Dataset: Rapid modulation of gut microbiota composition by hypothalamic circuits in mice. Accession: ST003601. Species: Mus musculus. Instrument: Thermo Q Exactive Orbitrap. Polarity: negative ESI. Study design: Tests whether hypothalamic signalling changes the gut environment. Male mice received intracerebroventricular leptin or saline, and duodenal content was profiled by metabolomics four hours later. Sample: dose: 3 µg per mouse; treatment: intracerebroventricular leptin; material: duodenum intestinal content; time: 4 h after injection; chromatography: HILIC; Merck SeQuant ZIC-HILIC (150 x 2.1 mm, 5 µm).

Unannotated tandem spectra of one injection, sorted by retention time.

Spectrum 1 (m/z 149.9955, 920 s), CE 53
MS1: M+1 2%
52.7091 : 65.3, 59.7635 : 54.2, 63.3167 : 56.4, 89.4954 : 63.3, 91.9895 : 100.0, 102.2800 : 55.5, 108.2556 : 62.2, 110.0399 : 58.8, 122.4554 : 72.7, 149.9949 : 73.2

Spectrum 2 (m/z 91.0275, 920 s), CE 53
56.8726 : 79.0, 59.5267 : 99.1, 63.5843 : 81.4, 71.0820 : 100.0, 83.1316 : 92.7

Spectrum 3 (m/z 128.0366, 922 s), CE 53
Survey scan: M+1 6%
58.9113 : 9.1, 91.9922 : 22.3, 96.9779 : 11.4, 128.0366 : 100.0

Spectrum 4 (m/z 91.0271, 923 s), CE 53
50.9232 : 89.4, 61.0514 : 92.4, 77.0718 : 97.1, 86.8684 : 100.0

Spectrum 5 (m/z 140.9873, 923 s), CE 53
64.6745 : 96.7, 89.2191 : 77.5, 139.1064 : 100.0

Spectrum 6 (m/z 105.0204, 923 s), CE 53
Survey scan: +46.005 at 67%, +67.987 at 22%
59.0137 : 100.0, 85.0725 : 9.0, 91.9908 : 12.0, 105.0200 : 9.9

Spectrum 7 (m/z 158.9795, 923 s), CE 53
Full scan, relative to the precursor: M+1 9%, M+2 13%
73.0298 : 38.5, 87.9708 : 32.0, 91.9920 : 50.3, 100.9059 : 31.1, 104.9875 : 100.0, 132.9825 : 90.1

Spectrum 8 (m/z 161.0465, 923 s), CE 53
61.9688 : 42.2, 69.9372 : 46.0, 91.9908 : 100.0, 104.9878 : 75.3, 150.0072 : 47.6

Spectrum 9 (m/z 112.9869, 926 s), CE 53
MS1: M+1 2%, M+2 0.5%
68.9959 : 100.0, 112.9871 : 3.9

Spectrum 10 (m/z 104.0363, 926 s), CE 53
72.0096 : 59.2, 72.0902 : 30.7, 74.0253 : 100.0, 84.0533 : 30.5, 104.0368 : 59.4

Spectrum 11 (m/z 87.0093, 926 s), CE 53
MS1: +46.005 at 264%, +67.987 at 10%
87.0094 : 100.0

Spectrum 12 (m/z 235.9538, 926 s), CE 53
61.9883 : 100.0, 91.9881 : 7.4, 91.9930 : 12.1, 197.1083 : 8.2
